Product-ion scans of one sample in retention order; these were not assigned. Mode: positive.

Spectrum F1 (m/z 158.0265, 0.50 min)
- large (over 25%): 112.021 113.028 158.027
- small (up to 25%): 70.994 98.005 98.057 100.075 114.032 115.026 140.017

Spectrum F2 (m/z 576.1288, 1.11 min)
- large (over 25%): 192.032 210.043 218.011 228.054 236.024 254.033 397.071 415.080
- small (up to 25%): 272.044 327.101

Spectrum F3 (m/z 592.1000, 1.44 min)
- large (over 25%): 232.984 325.063
- small (up to 25%): 118.064 208.006 268.042 286.053 324.057 326.067 328.050 343.074

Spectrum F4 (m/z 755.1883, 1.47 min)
- large (over 25%): 397.070 415.081
- small (up to 25%): 218.012 236.022 254.033 327.101 345.113 371.091 398.078 416.083

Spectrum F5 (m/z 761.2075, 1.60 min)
- large (over 25%): 287.100
- small (up to 25%): 232.988 270.074 288.104 309.083 554.197

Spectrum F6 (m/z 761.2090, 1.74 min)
- large (over 25%): 287.100
- small (up to 25%): 232.984 270.077 271.081 288.102 309.082 310.091 553.193

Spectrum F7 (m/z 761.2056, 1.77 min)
- large (over 25%): 287.100
- small (up to 25%): 232.986 233.987 270.076 288.103 309.080 497.092 553.191

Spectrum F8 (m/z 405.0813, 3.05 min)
- large (over 25%): 229.049
- small (up to 25%): 119.088 121.062 141.017 157.065 185.059 186.064 230.053 231.105 231.148

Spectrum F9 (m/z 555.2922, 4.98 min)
- large (over 25%): 255.211 273.221 301.217 319.226
- small (up to 25%): 61.040 121.099 149.133 199.019 256.216 320.231

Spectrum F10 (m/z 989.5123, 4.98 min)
- large (over 25%): 319.227
- small (up to 25%): 121.101 255.208 273.221 274.226 301.216 320.229 321.233 494.286 495.287

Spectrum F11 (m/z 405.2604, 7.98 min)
- large (over 25%): 405.262
- small (up to 25%): 237.110 403.319

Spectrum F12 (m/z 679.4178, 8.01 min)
- large (over 25%): 679.417
- small (up to 25%): 677.396

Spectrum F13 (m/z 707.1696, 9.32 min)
- large (over 25%): 707.170
- small (up to 25%): 123.076 179.063 197.077 299.060 301.061 356.073 357.066 358.067 359.027

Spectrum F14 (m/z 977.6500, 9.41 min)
- large (over 25%): 415.175 471.238 527.302 528.305 581.241 637.301
- small (up to 25%): 563.229 619.291 693.366 731.420

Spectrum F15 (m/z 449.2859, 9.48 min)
- large (over 25%): 449.288
- small (up to 25%): 121.102 235.130 265.102 335.187 447.274

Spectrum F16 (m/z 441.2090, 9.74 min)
- large (over 25%): 123.042 137.056 177.086 193.090 209.076 255.122 267.119 271.157 315.183 439.224

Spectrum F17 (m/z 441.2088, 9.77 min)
- large (over 25%): 123.042 137.056 138.063 179.102 193.121 209.076 223.094 251.119 295.151 439.230

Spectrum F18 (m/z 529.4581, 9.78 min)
- large (over 25%): 529.458
- small (up to 25%): 114.069 123.040 123.081 133.086 137.056 209.076 237.110 339.130 527.441

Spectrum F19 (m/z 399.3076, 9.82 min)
- large (over 25%): 399.309
- small (up to 25%): 109.099 114.095 121.065 123.040 137.056 197.075 209.082 338.338 340.359

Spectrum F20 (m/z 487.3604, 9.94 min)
- large (over 25%): 487.360
- small (up to 25%): 121.064 123.044 137.058 197.073 209.079 233.191 267.125 277.220

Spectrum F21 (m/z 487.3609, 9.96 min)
- large (over 25%): 487.360
- small (up to 25%): 123.040 133.084 193.085 209.078 223.092

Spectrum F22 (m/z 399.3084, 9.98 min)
- large (over 25%): 399.309
- small (up to 25%): 97.100 103.054 111.078 121.063 123.042 165.094 207.102 271.151 338.337

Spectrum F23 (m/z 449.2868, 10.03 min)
- large (over 25%): 449.288
- small (up to 25%): 447.248 447.277

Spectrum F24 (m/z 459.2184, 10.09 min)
- large (over 25%): 457.350
- small (up to 25%): 123.040 137.056 197.078 239.086 269.136 270.142 329.153 457.275

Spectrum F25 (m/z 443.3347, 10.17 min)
- large (over 25%): 443.335
- small (up to 25%): 123.041 137.057 165.090 181.083 223.094 237.109 261.131 311.145 441.328

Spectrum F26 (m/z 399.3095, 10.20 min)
- large (over 25%): 399.309
- small (up to 25%): 107.084 121.063 123.041 137.097 165.050 165.091 179.066 209.079 253.141

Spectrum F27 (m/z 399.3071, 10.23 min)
- large (over 25%): 399.308
- small (up to 25%): 95.086 121.064 123.040 181.083 193.081 197.078 211.093 251.128 397.208

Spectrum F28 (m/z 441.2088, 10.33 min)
- large (over 25%): 121.062 123.041 133.084 137.058 177.086 179.106 181.084 193.082 237.110 253.103

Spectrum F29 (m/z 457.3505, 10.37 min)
- large (over 25%): 457.350
- small (up to 25%): 123.041 125.019 181.083 191.067 193.085 209.076 237.110 253.111 255.120

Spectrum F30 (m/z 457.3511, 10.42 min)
- large (over 25%): 457.350
- small (up to 25%): 123.040 137.055 139.069 197.079 209.080 211.091 235.128 237.110 253.107

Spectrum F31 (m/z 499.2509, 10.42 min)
- large (over 25%): 89.060 123.041 177.092 179.066 181.080 209.076 221.111 223.094 235.128 237.110

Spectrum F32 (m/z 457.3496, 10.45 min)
- large (over 25%): 457.348
- small (up to 25%): 97.065 121.061 123.041 137.056 181.084 193.081 195.099 253.104 255.121

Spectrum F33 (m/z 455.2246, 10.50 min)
- large (over 25%): 121.064 123.041 137.059 153.050 163.073 197.077 209.079 237.111 267.122 455.227

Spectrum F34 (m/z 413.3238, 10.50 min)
- large (over 25%): 413.323
- small (up to 25%): 177.089 197.077 209.077 411.195

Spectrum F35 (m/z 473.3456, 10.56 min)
- large (over 25%): 473.346
- small (up to 25%): 97.070 123.041 137.056 181.080 197.080 209.074 267.125 271.119 381.195

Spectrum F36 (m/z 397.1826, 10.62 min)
- large (over 25%): 121.063 123.042 137.058 193.084 207.099 209.080 267.115 271.161 395.236 397.178

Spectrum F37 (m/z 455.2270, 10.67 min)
- large (over 25%): 121.062 123.040 137.058 181.084 193.080 209.076 221.080 223.094 269.140 452.274

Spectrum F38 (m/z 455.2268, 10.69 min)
- large (over 25%): 121.059 123.042 137.055 181.081 183.066 197.078 209.076 221.116 265.146 453.202

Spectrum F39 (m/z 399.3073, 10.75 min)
- large (over 25%): 399.308
- small (up to 25%): 121.063 123.042 165.089 181.082 193.081 197.077 209.079 267.119 397.177

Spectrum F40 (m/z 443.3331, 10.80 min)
- large (over 25%): 443.333
- small (up to 25%): 121.061 123.042 163.074 183.062 195.093 197.077 209.079 237.114 441.220

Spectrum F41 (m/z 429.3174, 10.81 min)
- large (over 25%): 429.320
- small (up to 25%): 121.061 123.042 179.070 181.080 197.077 209.081 253.105 261.129 269.128

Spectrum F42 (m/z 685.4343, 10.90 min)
- large (over 25%): 685.434

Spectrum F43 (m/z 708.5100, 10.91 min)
- large (over 25%): 495.263 551.326 552.329 607.388 608.392 663.451 664.455
- small (up to 25%): 439.201 496.266 708.511

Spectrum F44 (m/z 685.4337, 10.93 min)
- large (over 25%): 685.434

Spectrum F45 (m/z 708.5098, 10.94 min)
- large (over 25%): 495.264 551.328 552.330 607.389 608.392 663.451 664.455
- small (up to 25%): 439.203 496.268 708.511

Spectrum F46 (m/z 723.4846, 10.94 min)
- large (over 25%): 495.264 551.326 607.389 685.434 686.438
- small (up to 25%): 496.266 552.329 608.394 663.453 664.456

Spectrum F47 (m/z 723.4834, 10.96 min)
- large (over 25%): 685.434 686.437
- small (up to 25%): 495.262 496.269 551.328 552.333 607.391 608.394 663.450 664.455

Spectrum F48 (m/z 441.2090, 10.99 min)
- large (over 25%): 121.063 123.041 137.056 177.087 181.081 209.076 223.090 237.105 255.117 295.154

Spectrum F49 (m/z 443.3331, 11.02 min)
- large (over 25%): 443.332
- small (up to 25%): 123.040 137.058 181.085 197.076 211.092 255.118 269.135 295.150 441.286

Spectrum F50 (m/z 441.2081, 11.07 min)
- large (over 25%): 121.065 123.041 165.090 179.070 181.082 193.081 237.110 249.110 267.122 441.208

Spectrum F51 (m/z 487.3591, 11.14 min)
- large (over 25%): 487.359
- small (up to 25%): 121.062 123.041 133.083 137.057 181.080 197.079 209.077 224.094 255.117

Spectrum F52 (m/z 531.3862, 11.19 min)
- large (over 25%): 531.387
- small (up to 25%): 123.042 181.083 193.088 209.079 211.094 237.110 311.145 529.415 529.458

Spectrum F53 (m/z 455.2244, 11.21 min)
- large (over 25%): 123.039 193.086 197.079 211.093 223.098 237.107 253.106 267.119 281.134 453.244

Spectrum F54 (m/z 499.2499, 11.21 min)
- large (over 25%): 123.041 181.083 182.090 183.063 197.077 211.096 237.108 253.102 295.149 497.235

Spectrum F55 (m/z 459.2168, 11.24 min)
- large (over 25%): 457.347
- small (up to 25%): 123.042 124.045 137.058 181.079 209.079 223.095

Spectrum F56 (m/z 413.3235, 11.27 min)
- large (over 25%): 413.323
- small (up to 25%): 179.066 197.076 209.080 411.186

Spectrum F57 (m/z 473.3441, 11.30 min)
- large (over 25%): 473.345
- small (up to 25%): 123.041 177.087 197.079 209.079 251.124 471.217 471.331

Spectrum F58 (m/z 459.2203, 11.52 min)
- large (over 25%): 457.347
- small (up to 25%): 123.040 137.054 138.064 179.103 197.077 255.118 327.144

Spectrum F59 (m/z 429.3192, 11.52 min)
- large (over 25%): 429.319
- small (up to 25%): 124.047 181.080 209.078 223.093 281.134

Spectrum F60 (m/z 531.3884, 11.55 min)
- large (over 25%): 531.388
- small (up to 25%): 123.040 165.049 181.081 195.099 197.075 209.113 267.124 529.278 529.370

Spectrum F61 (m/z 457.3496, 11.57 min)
- large (over 25%): 457.348
- small (up to 25%): 123.040 163.074 181.082 193.084 197.079 209.080 237.110 255.121 455.345

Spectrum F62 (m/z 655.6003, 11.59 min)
- large (over 25%): 655.599
- small (up to 25%): 123.040 137.055 181.081 207.101 237.097 249.109

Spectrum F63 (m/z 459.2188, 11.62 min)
- large (over 25%): 457.349
- small (up to 25%): 123.040 163.075 197.076 295.150

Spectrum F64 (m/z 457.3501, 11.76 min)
- large (over 25%): 457.350
- small (up to 25%): 123.040 137.058 197.077 209.082 237.108 255.120 455.331

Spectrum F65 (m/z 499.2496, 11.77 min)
- large (over 25%): 123.041 137.059 181.084 197.077 209.079 219.100 223.092 295.151 497.232 499.251

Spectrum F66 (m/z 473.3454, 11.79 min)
- large (over 25%): 473.344
- small (up to 25%): 123.041 137.057 197.077 209.075 237.101 251.120 277.134

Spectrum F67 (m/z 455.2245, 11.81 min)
- large (over 25%): 121.064 123.040 179.067 179.103 181.083 209.077 223.090 235.132 237.110 323.150

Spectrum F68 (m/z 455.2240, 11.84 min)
- large (over 25%): 121.064 123.041 137.056 163.073 181.086 193.084 205.045 235.098 323.148 455.224

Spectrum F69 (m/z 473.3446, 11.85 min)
- large (over 25%): 473.345
- small (up to 25%): 123.042 211.092 223.094 471.265 471.332

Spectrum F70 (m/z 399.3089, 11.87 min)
- large (over 25%): 399.309
- small (up to 25%): 123.041 137.054 183.064 209.080 237.109 397.174

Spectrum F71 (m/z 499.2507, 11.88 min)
- large (over 25%): 123.042 179.107 181.082 193.121 203.102 221.114 237.107 255.116 267.118 497.252

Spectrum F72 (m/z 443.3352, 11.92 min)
- large (over 25%): 443.334
- small (up to 25%): 123.042 137.058 181.085 193.082 195.096 197.077 211.091 238.108 251.130

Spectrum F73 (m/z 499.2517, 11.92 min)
- large (over 25%): 123.040 177.089 179.067 181.083 183.064 193.087 237.104 255.118 295.152 497.247

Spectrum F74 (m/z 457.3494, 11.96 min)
- large (over 25%): 457.350
- small (up to 25%): 123.039 137.059 181.081 197.076 237.108 255.118 267.119 269.136 295.155

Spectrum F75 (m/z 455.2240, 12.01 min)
- large (over 25%): 123.039 137.056 181.086 209.080 223.097 267.121 311.147 323.148 452.306 453.207

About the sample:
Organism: Homo sapiens
Acquired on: maXis
Treatment: storage in freezer for 1 month
Material: urine
Study: Urine Storage Study 5.16.22
